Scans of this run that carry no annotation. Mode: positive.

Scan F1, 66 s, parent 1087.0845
{(120.0672, 11); (147.0950, 14); (166.0751, 52); (167.0730, 13); (188.0559, 12); (189.0632, 10); (204.0331, 12); (227.0684, 11); (266.0289, 10); (283.1202, 10); (488.2031, 10); (730.0780, 10); (786.6510, 11); (815.0195, 10); (921.2113, 11); (922.0127, 100); (922.2071, 10); (923.0148, 32); (923.1431, 13); (925.0224, 10); (970.1738, 10); (1015.1148, 10)}

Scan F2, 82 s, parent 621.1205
{(112.0302, 17); (126.0392, 20); (136.0454, 100); (155.0640, 20); (159.0061, 20); (192.0652, 17); (198.0712, 19); (299.9784, 19); (304.1105, 19); (309.0987, 16); (316.1460, 20); (332.0707, 21); (339.2862, 20); (340.1143, 22); (374.9490, 19); (415.9658, 19); (416.2537, 18); (456.0025, 22); (539.9977, 26); (558.0331, 27); (561.1274, 16); (595.1512, 17)}

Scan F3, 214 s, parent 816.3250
{(86.0777, 26); (229.1071, 31); (233.1017, 22); (245.0679, 70); (246.0712, 21); (312.1471, 31); (340.1439, 44); (341.1494, 21); (358.1562, 19); (360.1021, 19); (361.1012, 20); (362.1506, 23); (409.1663, 32); (410.1663, 18); (455.1719, 100); (456.1836, 32); (510.2500, 17); (556.2203, 24); (584.2176, 28); (609.2327, 17); (681.2363, 26); (699.2496, 36)}

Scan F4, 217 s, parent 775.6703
{(86.0779, 11); (110.0566, 17); (199.0996, 16); (227.0913, 27); (227.1313, 12); (239.1065, 13); (244.9063, 12); (245.1031, 100); (245.1767, 24); (316.1532, 10); (366.0262, 11); (378.7039, 13); (413.1961, 28); (434.1210, 11); (471.2788, 37); (571.1646, 11); (597.2484, 11); (640.3699, 12); (653.5240, 13); (654.8562, 12); (771.4255, 11); (772.3647, 12)}

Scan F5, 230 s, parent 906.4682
{(110.0567, 11); (145.0471, 9); (175.1000, 10); (203.0829, 9); (231.0460, 9); (231.1608, 9); (250.1264, 11); (263.0833, 9); (283.1269, 9); (288.1937, 11); (295.1742, 9); (397.6794, 9); (431.1853, 11); (458.2726, 11); (594.3033, 9); (628.3967, 9); (670.3558, 9); (677.4110, 13); (705.2836, 9); (817.3083, 9); (850.4346, 9); (906.4666, 100)}

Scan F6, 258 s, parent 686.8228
{(101.0703, 12); (129.0832, 16); (182.0708, 13); (185.0553, 14); (189.0740, 12); (196.0979, 11); (210.0370, 12); (211.1333, 12); (217.1406, 11); (223.0361, 13); (231.1002, 12); (232.1137, 14); (265.0957, 11); (279.1282, 100); (280.1318, 21); (349.8954, 11); (355.6978, 12); (377.1333, 17); (426.2621, 14); (531.2112, 11); (546.9219, 12); (610.2585, 12)}

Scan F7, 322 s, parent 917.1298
{(136.0655, 72); (236.0894, 66); (242.9534, 65); (253.1066, 69); (265.1122, 91); (337.0930, 64); (365.1140, 67); (366.1906, 74); (376.1898, 70); (447.2747, 76); (464.2026, 65); (613.8394, 68); (615.2260, 100); (630.3117, 72); (730.8841, 81); (757.0776, 82); (797.5048, 67); (804.9379, 77); (838.3962, 77); (869.4492, 65); (891.4392, 66); (908.7405, 73)}

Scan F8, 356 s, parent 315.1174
{(57.0004, 7); (80.9278, 5); (105.0230, 10); (141.0925, 8); (146.0569, 11); (146.8726, 5); (149.0445, 10); (152.0985, 11); (184.0991, 22); (184.9661, 7); (185.1041, 16); (212.0997, 31); (213.0965, 5); (219.8560, 6); (241.0638, 5); (260.1860, 5); (265.1380, 7); (268.0886, 100); (270.0975, 6); (272.1499, 7); (272.9277, 8); (286.0991, 20)}

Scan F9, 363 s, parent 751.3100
{(130.1026, 17); (134.9895, 14); (165.0440, 14); (190.0391, 20); (204.0700, 18); (215.1270, 16); (227.1313, 16); (293.1522, 13); (304.9467, 14); (328.7107, 14); (331.8683, 13); (336.1202, 24); (362.1382, 14); (437.1876, 100); (437.2829, 16); (438.1916, 33); (444.0348, 15); (464.0269, 14); (476.8410, 14); (493.1923, 14); (519.1301, 13); (657.1780, 14)}

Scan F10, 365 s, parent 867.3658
{(120.0627, 10); (230.1158, 9); (243.1204, 10); (340.4110, 8); (386.0699, 8); (408.8080, 8); (417.1746, 8); (437.1893, 20); (451.0025, 9); (452.8070, 8); (453.1636, 100); (453.2513, 16); (454.1667, 36); (455.1604, 15); (456.1592, 8); (456.8600, 9); (470.2046, 8); (472.2328, 8); (491.2731, 8); (513.3301, 8); (774.8411, 8); (810.0715, 7)}

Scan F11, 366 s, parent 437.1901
{(98.9624, 5); (119.0713, 4); (120.0801, 4); (129.0838, 4); (161.0783, 3); (163.1311, 4); (191.9413, 4); (219.8143, 3); (222.0334, 4); (224.8297, 5); (242.9653, 3); (292.1212, 5); (298.0872, 3); (303.1106, 8); (304.1170, 4); (342.4164, 6); (343.2151, 4); (355.1577, 4); (357.3114, 3); (376.9683, 4); (435.0693, 3); (437.1898, 100)}

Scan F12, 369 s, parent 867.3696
{(102.0350, 7); (122.0555, 6); (166.0464, 5); (176.0427, 9); (187.0917, 5); (194.9941, 6); (197.1208, 7); (248.0927, 5); (268.1175, 6); (310.0917, 5); (320.9213, 7); (348.1458, 7); (359.0083, 6); (437.1877, 15); (453.1607, 100); (454.1674, 11); (455.1620, 28); (487.2759, 5); (499.0096, 5); (521.8005, 6); (542.2498, 6); (686.9154, 6)}

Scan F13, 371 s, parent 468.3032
{(80.9653, 10); (85.9842, 12); (86.0801, 12); (93.0525, 14); (96.0744, 12); (104.0775, 10); (104.0941, 11); (105.0933, 16); (109.0826, 10); (121.0911, 12); (132.0052, 12); (138.0041, 10); (140.0035, 11); (176.0561, 12); (184.0612, 100); (185.0630, 15); (193.1056, 12); (195.0304, 25); (219.0136, 14); (258.0965, 18); (285.2352, 17); (306.2755, 11)}

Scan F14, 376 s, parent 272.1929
{(67.9514, 13); (106.0350, 14); (119.0671, 11); (120.0258, 11); (130.0491, 27); (131.0521, 12); (136.9132, 15); (148.0676, 12); (155.1762, 12); (159.0544, 100); (160.0611, 21); (169.0730, 12); (172.0644, 82); (173.0701, 28); (184.0639, 22); (186.0756, 12); (200.0936, 13); (203.1196, 12); (212.1948, 12); (214.1104, 14); (267.9908, 15); (272.1932, 51)}

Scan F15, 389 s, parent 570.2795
{(86.0746, 13); (97.8915, 15); (98.9646, 18); (105.0506, 14); (117.0582, 17); (134.0024, 16); (144.0814, 14); (146.9635, 16); (157.0892, 26); (176.0641, 14); (177.0415, 15); (182.0844, 14); (184.0604, 100); (185.0659, 14); (194.9889, 13); (271.1440, 15); (284.8623, 16); (361.2700, 14); (386.3284, 15); (387.2887, 41); (432.8753, 14); (481.2280, 20)}

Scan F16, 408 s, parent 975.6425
{(104.0883, 44); (105.0933, 13); (255.2201, 11); (351.8466, 12); (379.4430, 12); (444.2399, 15); (453.2993, 13); (454.2898, 18); (478.3134, 10); (479.3313, 11); (495.4195, 12); (496.3381, 100); (497.3414, 34); (498.3397, 23); (518.3245, 52); (519.3206, 18); (520.3263, 12); (544.3494, 12); (546.2810, 18); (615.3438, 15); (626.3945, 12); (704.1642, 12)}

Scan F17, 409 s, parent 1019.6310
{(93.8751, 7); (104.0859, 12); (184.0640, 21); (333.0605, 7); (478.3249, 7); (478.3696, 7); (494.3622, 7); (496.3359, 100); (496.4214, 11); (497.3365, 41); (498.3380, 7); (499.3517, 11); (518.3136, 26); (520.3160, 7); (522.3550, 14); (525.2758, 7); (544.3354, 15); (546.2804, 9); (589.3792, 6); (1014.6448, 6); (1017.6768, 11); (1017.7356, 9)}

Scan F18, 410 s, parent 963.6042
{(184.0608, 83); (397.2703, 24); (398.2738, 19); (438.2963, 34); (438.7801, 12); (439.2858, 13); (440.3087, 100); (440.3723, 14); (441.3158, 29); (441.3794, 12); (462.2917, 14); (480.3045, 41); (481.3021, 18); (484.2768, 17); (486.2673, 12); (506.2921, 12); (518.3223, 24); (522.3541, 91); (523.3553, 15); (524.2935, 32); (525.2747, 15); (544.3371, 14)}

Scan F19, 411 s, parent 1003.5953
{(184.0606, 36); (185.0759, 8); (339.2841, 36); (340.2865, 9); (420.2642, 8); (423.2914, 7); (460.2681, 7); (462.2904, 27); (480.3056, 100); (481.2269, 7); (481.3063, 42); (496.3365, 8); (503.2949, 10); (518.3128, 13); (519.3093, 8); (522.3528, 56); (523.3584, 18); (524.2661, 18); (525.2790, 15); (546.3353, 10); (568.2608, 20); (761.4860, 7)}

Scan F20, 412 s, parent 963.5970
{(184.0620, 19); (339.2805, 69); (340.2838, 11); (397.2732, 10); (419.2455, 8); (438.2932, 92); (439.2983, 35); (440.3057, 14); (460.2683, 9); (462.2919, 17); (463.2074, 8); (480.3064, 100); (481.3067, 63); (482.2487, 15); (482.3097, 17); (502.2927, 13); (507.2900, 9); (522.3534, 35); (523.3602, 19); (524.2740, 41); (525.2700, 10); (544.3474, 10)}

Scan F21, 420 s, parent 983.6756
{(104.0909, 61); (184.0703, 16); (236.1990, 16); (438.3056, 16); (446.3076, 14); (480.3313, 17); (482.3505, 22); (495.3174, 18); (502.3276, 100); (503.3253, 25); (504.2679, 18); (504.3393, 45); (505.3432, 26); (518.3292, 18); (522.3528, 92); (522.4218, 17); (523.3592, 32); (530.3543, 16); (544.3288, 37); (545.3431, 29); (594.3556, 15); (983.6846, 21)}

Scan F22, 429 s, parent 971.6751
{(292.2945, 8); (315.1778, 8); (423.2828, 7); (453.7420, 8); (461.6780, 7); (464.3073, 24); (465.3179, 8); (474.7673, 7); (506.3564, 50); (507.3632, 38); (508.2717, 17); (508.3714, 100); (508.4694, 8); (509.2768, 12); (509.3781, 34); (510.3725, 17); (510.4161, 8); (528.3348, 10); (530.3492, 25); (531.3574, 11); (545.1281, 8); (673.1313, 7)}

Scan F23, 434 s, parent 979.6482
{(198.0392, 13); (275.2689, 6); (303.0604, 6); (307.0847, 6); (308.9792, 6); (318.3075, 8); (336.0599, 6); (336.3239, 12); (341.3062, 6); (405.0180, 5); (472.3132, 10); (480.3494, 6); (487.3018, 10); (490.3235, 100); (490.5810, 6); (491.3277, 21); (492.3299, 10); (512.2967, 10); (514.3135, 8); (528.3433, 9); (530.3631, 6); (535.2976, 6)}

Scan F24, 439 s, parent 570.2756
{(67.0854, 11); (124.9218, 28); (124.9900, 17); (142.9357, 13); (149.0073, 37); (184.0617, 20); (198.9646, 10); (205.0698, 15); (211.9544, 10); (218.0760, 10); (227.1910, 21); (292.2098, 11); (301.1327, 27); (302.1341, 18); (341.2956, 12); (457.2639, 12); (465.2301, 100); (466.2394, 17); (467.2351, 14); (483.2434, 45); (484.2426, 49); (485.2602, 11)}

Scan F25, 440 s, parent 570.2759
{(96.0822, 11); (123.0218, 10); (124.9220, 44); (134.9877, 12); (137.1156, 12); (142.9547, 11); (221.8678, 10); (234.9634, 11); (283.0129, 12); (290.1474, 10); (294.1433, 10); (301.1402, 49); (341.2920, 10); (345.1517, 14); (361.2305, 10); (373.1841, 11); (383.2473, 11); (465.2303, 86); (466.2395, 20); (483.2441, 100); (484.2439, 36); (513.2673, 10)}

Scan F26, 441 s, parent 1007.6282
{(162.0439, 9); (204.0738, 9); (216.0581, 10); (310.3093, 10); (316.1143, 10); (341.2985, 43); (341.3621, 8); (365.1101, 9); (422.2727, 9); (464.3126, 38); (481.3357, 9); (482.3201, 100); (482.4092, 10); (483.3250, 28); (484.3201, 13); (524.3690, 11); (525.8598, 10); (526.2968, 18); (527.3019, 14); (528.2735, 10); (529.2980, 9); (554.3460, 12)}

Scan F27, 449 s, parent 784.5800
{(104.0898, 7); (171.1030, 8); (178.0399, 8); (184.0617, 100); (185.0654, 9); (186.0598, 9); (339.2795, 10); (340.2900, 9); (387.9158, 7); (484.3141, 7); (505.3801, 9); (512.2947, 8); (513.0779, 7); (546.3486, 19); (575.4953, 8); (577.5120, 9); (595.0441, 8); (599.4949, 10); (600.5168, 8); (613.2543, 7); (620.2448, 7); (784.5731, 9)}

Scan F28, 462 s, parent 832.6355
{(104.0913, 17); (105.0546, 16); (146.9713, 10); (167.9658, 10); (184.0621, 24); (299.2386, 10); (361.2581, 10); (445.3426, 10); (471.2766, 28); (472.2809, 10); (473.3085, 22); (515.3278, 10); (530.3599, 48); (531.3624, 28); (532.3701, 100); (533.3747, 32); (536.3077, 21); (537.3121, 9); (583.3914, 9); (721.2046, 11); (723.3630, 11); (745.4661, 12)}

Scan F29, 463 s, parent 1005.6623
{(104.0923, 29); (105.0913, 19); (218.0938, 16); (345.2345, 29); (471.2741, 29); (508.3748, 18); (508.4150, 17); (509.3860, 23); (510.2930, 18); (510.3868, 100); (511.3944, 78); (514.3213, 75); (515.3225, 21); (530.3504, 22); (531.3557, 26); (532.3615, 23); (536.3148, 24); (540.3080, 22); (594.4144, 19); (650.1437, 17); (668.5397, 18); (903.5219, 17)}

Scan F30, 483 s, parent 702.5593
{(124.9812, 11); (169.0213, 15); (174.0649, 10); (177.9765, 11); (183.0056, 13); (184.0610, 86); (185.0673, 19); (232.0563, 10); (279.0141, 11); (308.2849, 16); (321.9125, 11); (337.2701, 25); (339.2814, 16); (347.2714, 11); (348.2816, 100); (349.2844, 36); (377.2636, 40); (378.2542, 13); (401.2579, 12); (524.3564, 11); (589.3220, 10); (606.5373, 11)}

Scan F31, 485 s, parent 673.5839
{(121.1415, 10); (134.9853, 11); (167.9737, 10); (176.0668, 9); (177.0961, 9); (184.0634, 11); (186.0683, 9); (258.2368, 10); (285.0569, 10); (291.1916, 12); (347.0382, 11); (347.1882, 10); (348.2845, 100); (348.3541, 12); (349.2872, 17); (349.3312, 10); (350.2910, 16); (372.7622, 10); (411.7924, 9); (533.4636, 11); (535.3202, 12); (602.6143, 11)}

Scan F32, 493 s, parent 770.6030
{(104.0868, 10); (124.9812, 10); (175.1420, 8); (184.0618, 100); (185.0632, 10); (186.0682, 11); (195.9700, 10); (223.1015, 9); (240.1233, 13); (262.8672, 10); (310.1272, 9); (322.8477, 11); (324.0240, 9); (382.1588, 10); (445.2001, 10); (469.9509, 13); (480.3288, 11); (489.2666, 9); (547.2942, 12); (681.6955, 9); (713.5325, 8); (749.9345, 9)}

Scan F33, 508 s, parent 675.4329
{(149.1074, 6); (153.0957, 5); (165.0517, 6); (194.9834, 5); (242.7490, 5); (243.8778, 6); (250.1642, 5); (267.1135, 5); (315.1927, 6); (318.8561, 5); (321.2425, 5); (348.2541, 10); (349.2055, 100); (350.2098, 28); (361.1554, 5); (364.2789, 5); (373.2091, 8); (392.1212, 5); (394.3011, 5); (489.2416, 5); (501.2957, 5); (527.3518, 6)}

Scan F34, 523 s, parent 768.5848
{(81.9488, 9); (86.0826, 11); (106.0678, 11); (113.1208, 10); (146.9673, 14); (176.8537, 12); (184.0318, 9); (184.0634, 100); (186.0627, 11); (217.9852, 13); (347.1121, 10); (364.1800, 10); (366.1364, 12); (376.2590, 11); (463.2159, 10); (563.5393, 13); (564.5389, 10); (565.5485, 9); (707.5007, 17); (710.5145, 12); (766.5820, 16); (768.5869, 25)}

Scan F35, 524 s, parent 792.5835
{(86.0772, 15); (121.0845, 14); (146.9687, 57); (164.9773, 13); (184.0618, 100); (185.0631, 19); (186.1115, 15); (589.5499, 18); (605.5421, 14); (606.5484, 33); (608.5674, 13); (609.5173, 13); (611.5020, 20); (611.5406, 31); (634.8811, 14); (730.5007, 17); (731.4975, 28); (733.5076, 57); (734.5146, 22); (735.5260, 61); (736.5312, 16); (792.5824, 38)}

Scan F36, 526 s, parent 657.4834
{(134.9892, 13); (136.8318, 12); (149.0417, 10); (151.0582, 11); (170.9706, 9); (241.1378, 10); (245.1024, 11); (295.9704, 10); (303.2238, 8); (319.0938, 8); (326.2263, 11); (339.2798, 17); (351.0194, 8); (351.2208, 100); (352.2204, 29); (352.2625, 9); (354.4281, 9); (373.9374, 10); (421.1963, 12); (511.2654, 12); (528.1049, 10); (588.5887, 10)}

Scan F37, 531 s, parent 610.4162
{(86.0785, 17); (104.0900, 14); (159.0702, 11); (182.0308, 13); (190.0126, 10); (224.0112, 10); (233.0174, 17); (269.1346, 11); (284.2788, 12); (290.9745, 15); (310.2954, 12); (327.0981, 11); (352.2274, 12); (423.2161, 12); (432.1023, 12); (493.2733, 11); (495.2740, 15); (551.3495, 41); (552.3321, 10); (553.3630, 100); (554.3647, 27); (610.4240, 11)}

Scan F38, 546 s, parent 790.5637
{(79.9327, 5); (86.0778, 13); (124.9908, 5); (146.9670, 17); (184.0619, 100); (185.0640, 15); (185.0918, 5); (186.0616, 8); (391.3140, 6); (603.5346, 15); (604.5292, 5); (605.5472, 29); (606.5442, 7); (609.5263, 9); (731.4969, 7); (732.4930, 5); (733.5103, 18); (734.5126, 16); (735.5323, 9); (736.5228, 5); (786.6022, 11); (790.5596, 7)}

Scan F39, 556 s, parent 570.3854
{(90.9545, 12); (120.9534, 16); (131.9960, 14); (147.0001, 14); (167.0471, 18); (176.9787, 32); (190.9071, 15); (194.9879, 29); (220.0208, 14); (272.1134, 14); (283.2786, 13); (291.1131, 14); (325.0227, 13); (342.2988, 15); (398.9998, 12); (429.3949, 12); (431.3745, 14); (449.2272, 12); (504.1830, 17); (527.3474, 100); (528.3433, 22); (529.3512, 13)}

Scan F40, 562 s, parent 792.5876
{(104.9306, 11); (140.0556, 10); (173.0151, 9); (177.1477, 8); (184.0611, 100); (184.0969, 8); (185.0658, 12); (185.9791, 9); (265.1126, 10); (473.9466, 11); (561.5386, 8); (592.3620, 11); (592.6917, 8); (603.5340, 13); (604.5435, 11); (604.6064, 8); (605.5489, 50); (606.5446, 32); (607.5504, 9); (647.6337, 8); (734.5040, 10); (736.5239, 9)}

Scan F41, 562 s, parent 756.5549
{(100.0557, 5); (104.0323, 7); (123.1236, 5); (124.9848, 5); (162.0392, 5); (180.0303, 6); (183.9702, 7); (184.0630, 100); (185.0720, 5); (191.0506, 6); (283.2646, 6); (294.3036, 6); (337.1118, 6); (361.2675, 6); (393.2896, 5); (425.2419, 5); (496.3195, 6); (551.4935, 6); (617.6159, 5); (619.5985, 5); (696.4615, 6); (754.5419, 11)}

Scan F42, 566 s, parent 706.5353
{(90.9547, 13); (144.0648, 12); (148.9205, 9); (184.0613, 100); (185.0675, 10); (198.9818, 13); (221.0812, 13); (242.8420, 11); (250.9982, 11); (261.8853, 10); (261.9947, 9); (292.3021, 10); (320.9077, 10); (340.2875, 20); (349.1711, 9); (370.8113, 10); (427.2729, 9); (534.2999, 10); (580.3854, 10); (586.4787, 9); (659.3870, 11); (703.4690, 9)}

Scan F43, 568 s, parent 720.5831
{(58.9307, 8); (75.9517, 10); (124.9790, 18); (184.0611, 100); (185.0678, 10); (186.0688, 12); (293.1214, 8); (300.0576, 8); (300.8019, 10); (329.9588, 10); (332.9701, 12); (337.1073, 8); (341.2297, 8); (347.9792, 8); (361.2609, 8); (473.2446, 8); (495.3014, 11); (509.0069, 8); (519.2749, 10); (555.0692, 9); (584.1791, 9); (718.8380, 13)}

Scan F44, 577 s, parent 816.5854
{(111.1083, 12); (124.9952, 13); (139.0619, 11); (146.9699, 27); (148.9763, 13); (181.0867, 13); (184.0621, 60); (242.8326, 13); (246.0776, 12); (368.3156, 13); (611.5316, 19); (633.5118, 20); (635.5217, 18); (755.5096, 20); (757.5087, 80); (758.5267, 38); (759.5240, 31); (761.5449, 18); (764.5568, 12); (814.5536, 16); (814.5942, 14); (816.5775, 100)}

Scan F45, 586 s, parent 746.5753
{(86.0876, 7); (89.0440, 7); (161.0459, 6); (184.0616, 100); (184.8702, 7); (185.0637, 22); (185.0864, 7); (185.8840, 8); (186.0684, 13); (192.0354, 6); (284.9094, 7); (286.9802, 7); (308.2936, 7); (309.8474, 6); (342.2959, 7); (356.2609, 7); (383.2752, 8); (426.7799, 7); (577.1525, 8); (604.5185, 7); (605.5511, 21); (606.5515, 10)}

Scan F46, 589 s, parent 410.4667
{(79.0410, 10); (109.0826, 9); (135.9912, 11); (162.0362, 11); (163.8481, 8); (166.2080, 9); (176.0587, 10); (187.1381, 9); (216.9150, 7); (242.2719, 10); (244.1135, 8); (270.3096, 7); (272.1398, 12); (280.1440, 9); (295.1841, 8); (313.1310, 12); (325.3491, 8); (349.1631, 7); (352.1039, 12); (365.1668, 7); (368.1436, 8); (410.4697, 100)}

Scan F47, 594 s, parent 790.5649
{(123.1168, 12); (126.0393, 10); (146.9676, 15); (148.9703, 10); (184.0628, 100); (185.0636, 27); (194.9945, 14); (200.9355, 10); (254.8109, 10); (356.9290, 13); (361.2914, 11); (364.1575, 10); (366.2051, 11); (406.9338, 10); (588.5215, 13); (603.5344, 12); (605.3258, 12); (605.5502, 26); (606.5475, 29); (606.6520, 12); (731.5079, 21); (790.5600, 11)}

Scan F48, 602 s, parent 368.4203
{(80.9369, 10); (175.0161, 7); (176.0565, 9); (176.1092, 6); (184.8772, 3); (189.1127, 7); (212.1010, 9); (229.1074, 5); (229.1345, 7); (237.0958, 10); (238.2451, 6); (243.1336, 7); (244.0458, 7); (268.2649, 4); (299.0673, 4); (307.1591, 7); (309.1273, 4); (324.3109, 6); (325.3177, 4); (368.4189, 100)}

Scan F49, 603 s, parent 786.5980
{(122.0845, 9); (146.9692, 11); (169.1225, 11); (177.0550, 9); (184.0631, 100); (185.0643, 15); (233.0177, 9); (245.9283, 11); (254.8112, 8); (318.8991, 9); (324.8068, 10); (343.2163, 9); (351.3964, 9); (394.8228, 9); (506.2624, 8); (580.6111, 9); (605.5472, 12); (745.5110, 8); (773.6321, 8); (782.5596, 8); (784.5703, 9); (786.5932, 11)}

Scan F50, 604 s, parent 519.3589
{(109.0910, 21); (120.0653, 20); (121.0724, 23); (162.0339, 25); (166.0161, 23); (172.0695, 20); (176.0554, 20); (184.1830, 20); (190.0021, 20); (237.1507, 20); (239.0864, 19); (250.0448, 22); (268.2903, 26); (270.3032, 19); (280.2776, 26); (283.2609, 22); (309.2563, 45); (326.2812, 100); (365.1370, 21); (404.7393, 21); (468.8831, 21); (519.3527, 47)}

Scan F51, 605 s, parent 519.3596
{(87.0235, 32); (102.0502, 35); (102.0803, 35); (105.0526, 28); (109.0868, 31); (151.9980, 28); (162.0338, 28); (165.0057, 31); (166.0698, 33); (190.0103, 34); (207.0545, 31); (216.9123, 32); (242.2196, 27); (268.2910, 31); (269.2944, 32); (289.0617, 29); (326.2838, 100); (365.1369, 35); (370.3328, 28); (417.3554, 29); (517.4061, 30); (519.3622, 41)}

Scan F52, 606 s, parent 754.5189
{(87.0235, 13); (108.0695, 15); (137.0831, 13); (145.0710, 12); (152.0004, 15); (163.1415, 18); (175.1225, 21); (177.1340, 15); (184.0615, 25); (200.1077, 29); (200.9438, 14); (229.1279, 13); (337.0993, 100); (338.1029, 20); (361.2699, 31); (486.5219, 13); (503.0815, 14); (557.3242, 15); (571.4636, 13); (613.5230, 17); (640.9814, 12); (696.4574, 13)}

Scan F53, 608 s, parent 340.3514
{(88.0562, 25); (131.0499, 11); (133.0811, 10); (136.0655, 10); (152.8571, 13); (154.1083, 15); (158.0599, 16); (160.0558, 16); (160.0759, 10); (168.0870, 16); (169.1584, 13); (184.8742, 18); (184.9634, 14); (209.1449, 17); (215.0803, 11); (251.1933, 18); (296.1380, 13); (297.1549, 16); (302.2794, 15); (338.0936, 12); (338.3288, 12); (340.3506, 100)}

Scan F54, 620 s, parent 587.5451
{(90.9584, 15); (103.9914, 13); (124.0702, 12); (134.0023, 20); (146.9954, 12); (158.9512, 14); (161.8212, 12); (168.0199, 13); (168.0637, 15); (184.0587, 13); (189.0467, 12); (208.8833, 12); (216.9385, 12); (217.0879, 12); (233.0172, 12); (239.0431, 13); (256.0338, 13); (256.0593, 12); (263.9512, 14); (443.2935, 13); (519.2386, 13); (587.5466, 100)}

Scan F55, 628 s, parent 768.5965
{(97.0830, 9); (127.1356, 11); (175.1188, 10); (184.0621, 100); (213.0999, 9); (216.9218, 9); (226.9401, 10); (241.8490, 11); (271.1086, 9); (310.8356, 9); (324.8985, 10); (336.8164, 10); (343.2240, 9); (362.9113, 9); (456.0166, 9); (477.1635, 9); (556.0642, 10); (559.4304, 9); (562.9954, 9); (566.1648, 9); (627.5288, 9); (766.5660, 9)}

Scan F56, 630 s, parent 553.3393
{(90.9584, 14); (96.0627, 13); (110.0649, 15); (134.9845, 14); (158.0098, 18); (184.8741, 16); (186.0871, 15); (190.0155, 19); (197.1098, 14); (209.0441, 14); (216.9120, 21); (249.1367, 14); (299.2969, 20); (333.1985, 14); (365.1753, 16); (441.2077, 17); (487.3246, 16); (497.2774, 79); (498.2824, 24); (550.6245, 63); (551.4312, 13); (551.6227, 100)}

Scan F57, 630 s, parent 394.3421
{(90.9584, 10); (106.0473, 13); (133.0718, 7); (134.0825, 37); (134.9891, 8); (149.0101, 12); (158.9495, 6); (162.0337, 7); (162.9942, 6); (166.0876, 8); (186.0328, 9); (254.1477, 7); (255.1185, 6); (281.0898, 9); (284.0406, 6); (297.1513, 8); (322.2420, 9); (323.2477, 16); (336.2609, 7); (337.0999, 9); (356.2379, 9); (394.3411, 100)}

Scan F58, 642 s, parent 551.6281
{(89.0421, 20); (103.9916, 21); (125.0569, 29); (147.0004, 20); (162.0314, 21); (162.9869, 21); (202.9613, 25); (209.8962, 22); (211.0874, 21); (226.9398, 35); (242.8311, 23); (260.9371, 24); (270.2775, 21); (274.2301, 24); (290.0632, 24); (298.3390, 21); (311.9191, 21); (324.8765, 21); (327.1990, 21); (363.6988, 21); (493.5858, 24); (551.6290, 100)}

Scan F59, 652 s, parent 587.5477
{(86.0765, 8); (90.9623, 10); (104.9854, 7); (134.9916, 7); (137.0041, 10); (147.9178, 8); (158.9514, 9); (213.0009, 9); (216.9184, 9); (226.9488, 9); (228.0251, 7); (274.8690, 8); (282.2881, 8); (291.9147, 7); (315.9556, 9); (337.0822, 7); (378.9519, 7); (383.2479, 8); (450.2776, 7); (519.2347, 9); (580.0454, 8); (587.5457, 100)}

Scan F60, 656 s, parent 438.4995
{(87.0254, 4); (90.9585, 6); (95.0773, 5); (116.0407, 5); (128.0606, 6); (134.9920, 6); (176.0271, 5); (176.0535, 5); (184.8800, 8); (189.9992, 4); (198.9508, 6); (210.0458, 5); (213.0036, 4); (226.1466, 4); (242.2845, 5); (244.9157, 6); (258.1441, 5); (270.3018, 5); (279.1137, 5); (295.8986, 6); (324.9156, 6); (438.4986, 100)}

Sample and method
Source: Homo sapiens
Acquired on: maXis
Material: sputum
Method: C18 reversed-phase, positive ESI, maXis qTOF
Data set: Cross Sectional CF Sputum Samples
